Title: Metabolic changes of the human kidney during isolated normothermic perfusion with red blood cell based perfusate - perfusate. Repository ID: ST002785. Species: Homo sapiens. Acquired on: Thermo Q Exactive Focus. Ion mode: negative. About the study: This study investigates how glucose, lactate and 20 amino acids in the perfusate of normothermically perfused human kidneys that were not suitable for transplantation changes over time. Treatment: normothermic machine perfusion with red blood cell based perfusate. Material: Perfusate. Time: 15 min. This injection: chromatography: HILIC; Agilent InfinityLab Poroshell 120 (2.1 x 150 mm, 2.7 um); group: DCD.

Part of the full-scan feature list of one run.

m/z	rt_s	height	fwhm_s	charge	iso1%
84.009	899	4.5e4	38	-	-
96.977	900	7.1e4	7	-	-
175.018	900	1.9e5	7	-	-
174.892	900	1.4e5	5	-	-
175.015	901	6.5e4	2	-	-
78.958	902	2.0e5	6	-	-
125.900	903	3.4e4	7	-	-
130.060	903	3.3e4	9	-	-
78.958	903	2.0e5	5	-	-
76.970	903	4.8e4	2	-	-
175.005	903	4.5e4	14	-	-
175.020	905	1.7e5	19	-	-
76.970	905	5.6e4	2	-	-
174.893	906	1.7e5	5	-	-
125.900	906	4.1e4	11	-	-
78.958	909	1.7e5	3	-	-
174.895	911	1.9e5	33	-	-
174.907	911	3.2e4	7	-	-
78.958	912	1.8e5	5	-	-
78.958	913	2.2e5	10	-	-
174.893	913	1.7e5	6	-	-
140.986	913	7.2e4	21	-	-
96.977	914	8.4e4	16	-	-
113.024	914	3.3e4	26	-	-
125.900	916	3.5e4	2	-	-
76.970	918	5.5e4	6	-	-
175.005	918	3.4e4	13	-	-
125.900	918	3.3e4	3	-	-
358.906	919	4.6e4	127	-	-
125.900	920	3.9e4	7	-	-
76.970	920	5.2e4	1	-	-
78.958	921	1.8e5	7	-	-
76.970	922	6.1e4	5	-	-
174.899	922	5.5e4	14	-	-
174.908	924	3.6e4	16	-	-
78.958	924	1.7e5	5	-	-
115.007	925	2.0e5	11	-	-
88.988	925	1.6e5	205	-	-
78.958	926	1.8e5	3	-	-
196.903	927	3.5e4	3	-	-
125.900	928	3.4e4	4	-	-
78.958	928	1.8e5	3	-	-
196.903	928	3.5e4	5	-	-
76.970	929	6.4e4	3	-	-
119.070	929	4.8e4	15	-	-
78.958	930	1.8e5	5	-	-
115.007	931	2.3e5	108	-	-
125.900	932	3.7e4	5	-	-
174.908	934	3.4e4	10	-	-
130.060	934	3.2e4	10	-	-
125.900	935	3.6e4	8	-	-
196.903	936	3.6e4	12	-	-
76.970	937	6.2e4	4	-	-
78.958	938	1.8e5	10	-	-
175.017	938	1.4e5	3	-	-
175.018	939	1.7e5	6	-	-
119.069	939	5.5e4	31	-	-
156.895	940	3.2e4	19	-	-
92.034	941	2.3e5	179	-	-
92.034	942	2.3e5	1	-	-
140.986	942	9.1e4	41	-	-
78.958	942	1.8e5	10	-	-
175.005	942	3.2e4	11	-	-
125.900	943	4.0e4	5	-	-
76.970	946	7.3e4	2	-	-
125.900	946	3.9e4	3	-	-
196.903	946	4.2e4	6	-	-
78.958	947	1.8e5	10	-	-
76.970	947	5.3e4	2	-	-
175.006	947	3.6e4	2	-	-
119.070	950	5.2e4	8	-	-
76.970	951	7.0e4	4	-	-
78.958	952	1.8e5	6	-	-
196.903	952	4.1e4	4	-	-
119.001	953	5.4e4	23	-	-
76.970	953	6.5e4	13	-	-
175.005	953	3.1e4	4	-	-
174.893	954	1.6e5	4	-	-
125.900	954	4.8e4	10	-	-
118.999	954	4.6e4	4	-	-
78.958	956	1.7e5	8	-	-
196.903	956	4.6e4	12	-	-
131.082	957	1.2e5	32	-	-
185.140	958	8.0e4	23	-	-
183.130	960	1.7e5	23	-	-
173.104	960	1.4e5	24	-	-
131.071	960	4.7e4	207	-	-
175.019	961	1.6e5	7	-	-
119.070	961	5.3e4	7	-	-
136.991	961	6.4e4	104	-	-
221.066	961	3.2e4	121	-	-
140.121	962	5.7e4	23	-	-
174.899	962	5.3e4	46	-	-
130.060	963	3.6e4	2	-	-
125.900	964	3.3e4	5	-	-
196.903	965	5.2e4	4	-	-
78.958	965	1.6e5	14	-	-
119.069	968	5.3e4	5	-	-
175.017	968	1.6e5	4	-	-
125.900	968	4.4e4	11	-	-
109.029	968	3.1e4	64	-	-
140.986	969	8.3e4	10	-	-
174.908	969	4.2e4	8	-	-
175.006	969	3.9e4	15	-	-
174.893	969	1.4e5	2	-	-
76.970	969	6.3e4	7	-	-
117.056	970	4.1e4	44	-	-
78.958	973	1.7e5	12	-	-
92.034	973	2.5e5	51	-	-
78.958	974	1.7e5	8	-	-
130.060	977	3.6e4	3	-	-
174.907	978	4.1e4	15	-	-
125.900	978	3.5e4	5	-	-
119.070	979	5.3e4	9	-	-
78.958	979	1.6e5	9	-	-
111.009	981	8.5e4	249	-	-
125.900	981	3.5e4	2	-	-
76.970	982	6.2e4	4	-	-
130.060	983	3.4e4	10	-	-
156.894	983	3.2e4	10	-	-
125.900	983	3.2e4	2	-	-
146.101	983	5.2e4	37	-	-
78.958	986	1.6e5	10	-	-
125.900	986	3.6e4	4	-	-
174.894	987	1.6e5	6	-	-
76.970	987	6.2e4	6	-	-
118.999	988	4.3e4	6	-	-
175.016	988	1.3e5	6	-	-
125.900	990	3.1e4	4	-	-
78.958	990	1.4e5	6	-	-
118.999	990	4.5e4	2	-	-
174.896	991	1.5e5	5	-	-
78.958	992	1.5e5	7	-	-
119.069	992	5.6e4	8	-	-
174.899	994	4.3e4	30	-	-
175.016	995	8.7e4	2	-	-
76.970	996	6.1e4	8	-	-
175.018	996	1.6e5	7	-	-
125.900	996	3.3e4	7	-	-
78.958	997	1.7e5	11	-	-
119.070	997	4.9e4	4	-	-
174.893	1000	1.4e5	5	-	-
76.970	1000	6.7e4	3	-	-
118.999	1000	5.1e4	6	-	-
101.024	1002	1.2e5	410	-	-
162.982	1003	8.3e4	607	-	-
78.958	1004	1.5e5	15	-	-
119.070	1004	5.1e4	6	-	-
196.903	1004	6.2e4	46	-	-
122.025	1005	3.7e4	170	-	-
175.019	1005	1.5e5	5	-	-
174.893	1006	1.3e5	2	-	-
174.895	1007	1.5e5	6	-	-
76.970	1007	6.4e4	9	-	-
175.019	1008	1.4e5	2	-	-
119.069	1008	5.3e4	8	-	-
125.900	1008	3.3e4	5	-	-
118.999	1008	4.8e4	2	-	-
174.894	1009	1.5e5	2	-	-
175.017	1009	1.2e5	3	-	-
374.865	1009	3.2e4	22	-	-
78.959	1010	1.2e5	3	-	-
174.907	1010	3.2e4	17	-	-
140.986	1011	9.8e4	41	-	-
76.970	1011	6.4e4	3	-	-
119.070	1013	5.2e4	5	-	-
175.016	1014	1.1e5	2	-	-
78.958	1014	1.6e5	12	-	-
119.070	1015	5.1e4	2	-	-
175.018	1016	1.5e5	4	-	-
143.071	1016	8.7e4	403	-	-
174.894	1017	1.5e5	5	-	-
78.958	1018	1.7e5	5	-	-
76.970	1018	6.3e4	10	-	-
175.020	1019	1.2e5	1	-	-
140.986	1019	8.5e4	6	-	-
118.999	1020	4.7e4	3	-	-
125.900	1021	3.3e4	7	-	-
129.055	1021	2.4e5	502	-	-
119.069	1023	5.4e4	3	-	-
78.958	1024	1.6e5	11	-	-
76.970	1024	6.8e4	3	-	-
174.895	1025	1.4e5	5	-	-
119.001	1025	4.6e4	5	-	-
175.019	1026	1.4e5	3	-	-
175.018	1029	1.4e5	5	-	-
174.893	1029	1.2e5	5	-	-
78.958	1030	1.5e5	8	-	-
119.069	1031	5.3e4	7	-	-
76.970	1031	7.0e4	12	-	-
118.999	1031	5.1e4	5	-	-
185.154	1031	3.7e4	118	-	-
175.015	1032	5.7e4	1	-	-
174.895	1032	1.4e5	3	-	-
175.020	1032	1.1e5	1	-	-
119.070	1032	4.4e4	1	-	-
78.958	1033	1.7e5	4	-	-
175.017	1034	1.4e5	3	-	-
119.069	1034	5.6e4	3	-	-
118.999	1035	4.8e4	3	-	-
78.958	1036	1.5e5	3	-	-
119.000	1036	5.2e4	11	-	-
175.019	1037	1.4e5	3	-	-
119.070	1037	5.0e4	3	-	-
174.894	1038	1.4e5	11	-	-
78.958	1039	1.4e5	9	-	-
276.887	1040	5.8e4	34	-	-
228.008	1040	3.4e4	5	-	-
115.007	1041	1.8e5	4	-	-
175.017	1042	1.4e5	8	-	-
119.070	1042	5.5e4	2	-	-
174.897	1042	5.4e4	2	-	-
76.970	1042	6.0e4	8	-	-
96.977	1045	9.0e4	149	-	-
119.069	1045	5.5e4	8	-	-
236.971	1045	4.3e4	240	-	-
78.958	1046	1.3e5	9	-	-
119.000	1047	4.9e4	3	-	-
174.895	1048	1.4e5	5	-	-
119.001	1048	4.7e4	4	-	-
76.970	1050	5.5e4	3	-	-
125.900	1050	3.2e4	7	-	-
78.958	1051	1.5e5	4	-	-
95.980	1052	1.5e5	145	-	-
76.970	1053	6.8e4	12	-	-
78.958	1053	1.4e5	10	-	-
174.893	1054	1.3e5	7	-	-
175.018	1055	1.4e5	12	-	-
119.070	1055	5.5e4	12	-	-
151.061	1055	4.8e4	255	-	-
118.999	1056	5.5e4	7	-	-
119.070	1057	5.3e4	3	-	-
115.007	1058	1.9e5	38	-	-
174.896	1058	1.3e5	2	-	-
131.071	1058	4.3e4	151	-	-
92.034	1059	2.6e5	70	-	-
175.018	1060	1.4e5	4	-	-
119.069	1060	5.5e4	3	-	-
78.958	1060	1.3e5	8	-	-
245.015	1061	1.1e5	302	-	-
174.895	1062	1.4e5	5	-	-
119.000	1062	5.4e4	3	-	-
175.020	1062	1.2e5	4	-	-
119.070	1062	5.1e4	4	-	-
103.040	1063	1.4e5	408	-	-
119.000	1063	5.5e4	3	-	-
125.900	1063	3.7e4	8	-	-
118.999	1064	4.8e4	3	-	-
122.025	1064	3.5e4	79	-	-
78.958	1065	1.5e5	9	-	-
175.017	1065	1.3e5	3	-	-
119.069	1065	5.2e4	3	-	-
76.970	1067	6.1e4	4	-	-
175.020	1067	1.2e5	2	-	-
119.070	1067	4.6e4	3	-	-
174.895	1068	1.3e5	4	-	-
174.893	1068	1.2e5	3	-	-
78.958	1069	1.3e5	6	-	-
360.958	1069	8.1e4	229	-	-
119.069	1070	5.6e4	3	-	-
125.900	1070	4.0e4	7	-	-
130.060	1070	3.2e4	8	-	-
119.001	1071	5.1e4	4	-	-
119.070	1071	4.7e4	2	-	-
96.977	1071	9.5e4	9	-	-
78.958	1072	1.5e5	7	-	-
175.018	1074	1.3e5	7	-	-
434.832	1074	3.4e4	110	-	-
374.865	1074	3.2e4	49	-	-
387.997	1074	3.2e4	4	-	-
78.958	1079	1.4e5	9	-	-
120.035	1080	1.7e5	425	-	-
78.958	1080	1.4e5	7	-	-
92.034	1081	2.4e5	20	-	-
119.000	1081	5.6e4	12	-	-
119.070	1083	4.4e4	3	-	-
175.020	1083	1.2e5	4	-	-
76.970	1084	6.3e4	8	-	-
185.118	1084	3.2e4	83	-	-
130.060	1085	3.4e4	8	-	-
133.050	1086	1.7e5	228	-	-
76.970	1086	6.3e4	4	-	-
175.017	1088	1.3e5	5	-	-
78.958	1089	1.3e5	11	-	-
117.056	1089	3.6e4	88	-	-
125.900	1089	3.2e4	11	-	-
119.001	1089	5.3e4	40	-	-
174.899	1090	4.4e4	5	-	-
175.019	1091	1.1e5	6	-	-
76.970	1091	6.9e4	6	-	-
119.070	1091	5.2e4	4	-	-
78.958	1091	1.4e5	5	-	-
174.894	1091	1.2e5	11	-	-
276.879	1093	9.0e4	341	-	-
175.017	1094	1.2e5	4	-	-
76.970	1096	7.2e4	1	-	-
148.973	1097	3.8e4	247	-	-
228.004	1098	9.9e4	299	-	-
76.970	1098	6.1e4	4	-	-
393.877	1098	3.1e4	14	-	-
125.900	1100	3.7e4	11	-	-
119.069	1100	5.8e4	5	-	-
229.001	1101	8.3e4	255	-	-
130.060	1101	3.1e4	12	-	-
135.045	1102	4.6e4	371	-	-
174.894	1102	1.1e5	6	-	-
78.959	1104	1.3e5	12	-	-
175.017	1106	1.1e5	3	-	-
119.069	1106	5.4e4	3	-	-
156.012	1109	6.1e4	383	-	-
136.991	1109	7.3e4	265	-	-
157.005	1110	1.1e5	470	-	-
92.034	1110	2.4e5	60	-	-
156.005	1110	1.9e5	529	-	-
175.020	1110	8.4e4	6	-	-
76.970	1110	7.3e4	11	-	-
173.072	1111	5.6e4	407	-	-
306.926	1111	3.8e4	33	-	-
174.895	1112	9.9e4	13	-	-
78.959	1113	8.2e4	10	-	-
180.900	1113	1.0e5	267	-	-
334.848	1114	2.3e5	69	-	-
138.019	1114	6.9e4	358	-	-
140.986	1115	1.1e5	161	-	-
76.970	1115	8.7e4	4	-	-
266.908	1115	3.4e4	33	-	-
342.947	1116	4.7e4	149	-	-
125.900	1116	3.5e4	8	-	-
412.826	1116	4.4e4	53	-	-
372.867	1117	4.3e4	39	-	-
76.970	1117	6.9e4	2	-	-
293.997	1117	3.7e4	41	-	-
123.021	1118	7.3e4	80	-	-
119.069	1118	5.6e4	17	-	-
76.970	1119	7.8e4	2	-	-
125.900	1120	3.3e4	8	-	-
167.983	1120	2.2e5	353	-	-
76.970	1122	8.3e4	4	-	-
111.000	1123	6.2e4	417	-	-
430.836	1123	5.8e4	52	-	-
156.998	1123	2.9e5	546	-	-
78.958	1123	5.0e4	1	-	-
125.900	1123	3.7e4	10	-	-
119.070	1124	5.1e4	16	-	-
348.103	1125	1.4e5	340	-	-
253.933	1125	9.1e4	56	-	-
236.920	1125	8.3e4	51	-	-
390.877	1125	5.9e4	47	-	-
298.894	1125	4.2e4	37	-	-
324.937	1126	6.2e4	66	-	-
332.084	1127	1.6e5	426	-	-
202.035	1127	4.0e4	117	-	-
372.970	1127	3.9e4	43	-	-
122.024	1128	3.7e4	14	-	-
196.895	1128	9.1e4	371	-	-
96.960	1128	1.0e5	52	-	-
331.910	1128	7.5e4	60	-	-
335.848	1128	3.9e4	59	-	-
294.890	1129	1.4e5	56	-	-
368.943	1129	6.9e4	54	-	-
118.999	1129	5.2e4	4	-	-
174.893	1129	6.2e4	4	-	-
76.970	1129	8.6e4	9	-	-
353.858	1130	5.9e4	55	-	-
158.952	1130	3.2e4	4	-	-
168.980	1131	1.5e5	367	-	-
294.993	1131	1.3e5	57	-	-
408.888	1131	9.4e4	44	-	-
467.047	1131	4.0e4	37	-	-
313.900	1132	4.1e4	49	-	-
125.900	1132	3.7e4	4	-	-
114.936	1132	3.6e4	141	-	-
76.970	1133	8.3e4	3	-	-
428.910	1133	3.9e4	40	-	-
158.952	1133	3.6e4	4	-	-
235.922	1134	1.0e5	58	-	-
350.861	1134	4.0e4	56	-	-
348.921	1134	3.3e4	15	-	-
147.946	1135	4.5e4	213	-	-
254.938	1136	4.4e4	58	-	-
125.900	1136	3.4e4	6	-	-
175.019	1136	5.4e4	12	-	-
314.897	1136	3.7e4	44	-	-
190.035	1136	3.5e4	54	-	-
122.024	1136	3.3e4	4	-	-
343.994	1138	2.5e5	60	-	-
188.059	1138	4.1e4	89	-	-
78.959	1138	4.6e4	6	-	-
76.970	1139	9.6e4	12	-	-
254.930	1139	6.7e4	49	-	-
125.900	1141	3.9e4	7	-	-
265.147	1142	7.8e4	85	-	-
388.893	1142	4.8e4	38	-	-
356.907	1142	4.1e4	45	-	-
288.949	1145	4.1e4	37	-	-
270.888	1145	3.9e4	57	-	-
118.999	1145	4.5e4	6	-	-
125.900	1145	3.3e4	6	-	-
92.034	1145	1.8e5	65	-	-
78.959	1145	4.5e4	10	-	-
